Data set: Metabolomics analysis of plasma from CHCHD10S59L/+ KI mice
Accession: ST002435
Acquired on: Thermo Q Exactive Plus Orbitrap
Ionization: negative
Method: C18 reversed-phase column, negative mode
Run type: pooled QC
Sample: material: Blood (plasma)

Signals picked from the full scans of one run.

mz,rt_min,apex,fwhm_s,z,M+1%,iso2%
648.088,1.48,3.2e5,8,-,-,-
111.019,1.48,2.8e5,18,-,-,-
333.004,1.49,2.9e5,10,-,-,-
137.891,1.49,2.6e5,6,-,-,-
329.040,1.49,7.1e5,12,-,-,-
231.062,1.50,2.3e5,13,-,-,-
291.212,1.50,2.0e5,3,-,-,-
647.085,1.50,7.6e5,10,-,-,-
458.109,1.50,5.8e5,5,1,26,-
99.924,1.50,7.6e5,6,-,-,-
132.899,1.50,2.9e5,6,-,-,-
78.958,1.50,2.5e5,3,-,-,-
314.070,1.50,2.5e5,8,-,-,-
412.965,1.50,1.6e5,2,-,-,-
649.085,1.51,4.8e5,8,-,-,-
411.983,1.51,2.2e5,9,-,-,-
99.007,1.51,2.0e5,2,-,-,-
145.061,1.51,1.6e5,9,-,-,-
279.908,1.51,1.6e5,4,-,-,-
157.900,1.51,8.8e5,8,-,-,-
175.072,1.51,6.4e5,16,-,-,-
587.083,1.51,1.7e5,6,-,-,-
699.997,1.52,3.6e5,4,-,-,-
78.958,1.52,2.3e5,8,-,-,-
699.003,1.52,1.7e5,5,-,-,-
118.926,1.53,5.4e5,13,-,-,-
157.061,1.53,3.4e5,13,-,-,-
348.007,1.53,2.2e5,10,-,-,-
116.034,1.53,4.6e5,7,-,-,-
191.842,1.53,3.4e5,6,-,-,-
168.013,1.53,1.6e5,2,-,-,-
698.000,1.54,4.8e5,8,-,-,-
701.996,1.54,2.1e5,6,-,-,-
265.944,1.54,2.1e5,4,-,-,-
401.954,1.54,1.8e5,9,-,-,-
193.839,1.54,5.3e5,6,1,6,44
310.097,1.54,3.0e5,5,1,30,-
630.993,1.54,2.7e5,12,1,30,-
114.933,1.55,8.3e5,11,-,-,-
244.940,1.55,3.9e5,6,-,-,-
101.023,1.55,1.1e6,12,1,7,-
118.932,1.56,1.7e5,3,-,-,-
229.046,1.57,7.8e5,7,-,-,-
216.853,1.57,2.3e5,5,-,-,-
172.829,1.57,9.8e5,8,1,13,44
443.921,1.57,6.5e5,15,1,21,-
460.923,1.58,6.1e5,8,-,-,-
371.001,1.58,5.8e5,25,-,-,-
354.013,1.58,2.5e5,21,-,-,-
200.949,1.58,2.3e5,7,-,-,-
288.120,1.58,2.1e5,5,-,-,-
133.050,1.58,1.8e5,6,-,-,-
199.072,1.59,2.1e5,5,-,-,-
255.060,1.60,1.9e5,14,-,-,-
323.029,1.60,4.5e5,10,-,-,-
331.995,1.60,3.1e5,31,-,-,-
381.006,1.60,2.3e5,20,-,-,-
114.933,1.61,7.4e5,63,-,-,-
292.871,1.61,5.0e5,2,-,-,-
207.836,1.61,3.1e5,5,-,-,-
130.050,1.61,2.0e5,4,-,-,-
99.924,1.62,7.1e5,2,-,-,-
272.958,1.62,4.1e5,3,-,-,-
368.009,1.62,8.8e5,27,-,-,-
250.952,1.63,2.0e5,4,-,-,-
352.014,1.63,1.8e5,17,-,-,-
227.960,1.64,1.2e6,5,-,-,-
196.028,1.64,2.4e5,8,-,-,-
358.047,1.64,2.0e5,4,-,-,-
351.016,1.64,2.0e5,23,-,-,-
331.072,1.64,3.3e5,5,-,-,-
298.974,1.64,3.1e5,3,-,-,-
321.966,1.64,2.1e5,18,-,-,-
484.004,1.64,2.0e5,5,-,-,-
257.028,1.65,6.8e5,4,1,12,-
99.924,1.65,6.3e5,3,-,-,-
273.002,1.65,2.4e5,3,-,-,-
337.003,1.65,2.2e5,4,1,27,-
214.950,1.65,1.6e5,3,-,-,-
99.007,1.65,1.1e6,4,-,-,-
301.026,1.65,3.8e5,4,-,-,-
268.044,1.65,2.6e5,3,-,-,-
334.950,1.65,1.6e5,3,-,-,-
217.944,1.66,2.7e5,3,1,19,-
432.120,1.66,2.6e5,3,-,-,-
200.971,1.66,2.4e5,5,-,-,-
323.934,1.66,1.8e5,4,-,-,-
130.086,1.66,8.1e5,4,-,-,-
275.010,1.66,3.8e5,6,-,-,-
367.010,1.67,9.5e5,27,-,-,-
235.919,1.67,2.5e5,4,-,-,-
287.867,1.67,2.1e5,4,-,-,-
251.913,1.67,5.1e5,5,-,-,-
347.031,1.67,4.5e5,4,-,-,-
155.865,1.67,2.5e5,7,-,-,-
199.941,1.67,2.0e5,3,-,-,-
236.969,1.67,1.8e5,6,-,-,-
233.947,1.67,5.5e5,8,-,-,-
153.868,1.67,3.7e5,7,-,-,-
259.963,1.68,2.4e5,6,-,-,-
243.881,1.68,6.6e5,6,-,-,-
99.924,1.68,5.4e5,2,-,-,-
281.855,1.68,5.1e5,6,-,-,-
353.996,1.68,2.3e5,19,-,-,-
185.056,1.69,4.2e5,6,1,8,-
267.899,1.69,2.7e5,6,-,-,-
256.105,1.69,2.2e5,4,-,-,-
283.995,1.69,2.1e5,25,-,-,-
160.061,1.70,2.7e5,5,-,-,-
124.006,1.70,1.9e5,11,-,-,-
193.815,1.70,2.5e5,18,-,-,-
210.019,1.70,2.0e5,9,-,-,-
175.024,1.71,1.8e5,12,-,-,-
99.924,1.71,5.4e5,3,-,-,-
162.838,1.71,3.4e5,16,-,-,-
286.993,1.71,2.4e5,27,-,-,-
201.802,1.72,5.0e5,13,-,-,-
235.072,1.74,2.2e5,4,-,-,-
259.816,1.75,2.4e5,64,-,-,-
159.893,1.75,1.6e5,242,-,-,-
257.819,1.76,7.2e5,68,-,-,-
178.017,1.76,6.1e5,9,-,-,-
99.924,1.76,5.1e5,3,-,-,-
118.926,1.76,4.1e5,3,-,-,-
215.886,1.76,3.1e5,11,-,-,-
255.822,1.77,6.8e5,69,-,-,-
160.841,1.77,3.5e5,23,-,-,-
356.007,1.77,3.0e5,17,-,-,-
307.178,1.77,1.6e5,3,-,-,-
159.859,1.77,3.0e5,12,-,-,-
125.872,1.77,1.9e5,10,-,-,-
188.056,1.78,1.0e6,4,1,7,-
356.112,1.78,2.7e5,5,-,-,-
227.894,1.78,2.4e5,13,-,-,-
161.849,1.78,2.3e5,11,-,-,-
124.890,1.78,1.7e5,12,-,-,-
157.862,1.78,4.8e5,12,-,-,-
143.034,1.78,2.0e5,14,-,-,-
197.902,1.79,3.4e5,12,-,-,-
362.051,1.79,5.6e5,8,-,-,-
123.901,1.79,1.8e5,20,-,-,-
205.839,1.80,1.1e6,11,-,-,-
290.089,1.80,4.3e5,8,-,-,-
261.851,1.80,3.6e5,14,-,-,-
98.963,1.80,2.0e5,8,-,-,-
207.836,1.81,1.1e6,11,-,-,-
225.897,1.81,6.7e5,13,-,-,-
99.924,1.81,5.6e5,2,-,-,-
122.893,1.81,5.5e5,12,-,-,-
209.833,1.81,4.0e5,11,-,-,-
118.926,1.81,3.6e5,1,-,-,-
90.932,1.81,2.2e5,14,-,-,-
215.868,1.81,3.6e5,10,-,-,-
162.893,1.81,2.2e5,252,-,-,-
295.005,1.81,1.8e5,27,-,-,-
163.846,1.82,2.3e5,11,-,-,-
217.865,1.82,2.4e5,9,-,-,-
180.066,1.82,1.6e5,7,-,-,-
156.894,1.83,1.6e5,250,-,-,-
342.120,1.83,4.4e5,7,1,20,-
99.924,1.84,4.9e5,2,-,-,-
216.099,1.84,1.8e5,5,-,-,-
200.056,1.84,1.6e5,5,-,-,-
147.029,1.85,2.9e5,6,-,-,-
387.985,1.85,4.9e5,4,1,16,-
403.904,1.85,3.9e5,3,-,-,-
405.901,1.85,3.7e5,4,1,15,-
111.019,1.85,2.7e5,7,-,-,-
333.094,1.85,2.0e5,4,1,14,-
393.941,1.85,2.0e5,5,-,-,-
377.956,1.85,1.7e5,3,-,-,-
110.024,1.86,1.7e5,4,-,-,-
369.924,1.86,1.6e5,4,-,-,-
341.030,1.87,3.6e5,5,-,-,-
367.927,1.87,3.2e5,4,-,-,-
99.924,1.87,4.9e5,2,-,-,-
118.926,1.87,4.1e5,5,-,-,-
281.036,1.87,3.8e5,5,-,-,-
117.018,1.87,3.5e5,9,-,-,-
383.957,1.87,1.8e5,45,-,-,-
68.994,1.89,6.2e5,7,-,-,-
160.892,1.89,1.6e5,228,-,-,-
558.065,1.90,2.2e5,15,-,-,-
347.110,1.90,2.0e5,3,-,-,-
285.062,1.90,1.6e5,5,-,-,-
245.967,1.91,2.8e5,4,-,-,-
61.987,1.91,2.7e5,27,-,-,-
245.983,1.91,2.7e5,5,-,-,-
171.027,1.92,4.4e5,4,-,-,-
231.899,1.92,3.0e5,5,-,-,-
225.909,1.92,2.0e5,5,-,-,-
263.882,1.92,2.0e5,5,-,-,-
185.962,1.92,2.0e5,5,-,-,-
229.069,1.92,1.8e5,3,-,-,-
237.934,1.92,8.8e5,5,-,-,-
224.023,1.92,3.9e5,9,-,-,-
239.931,1.92,3.4e5,5,-,-,-
232.998,1.93,3.8e5,4,-,-,-
59.012,1.93,3.2e5,4,-,-,-
273.888,1.93,2.3e5,4,-,-,-
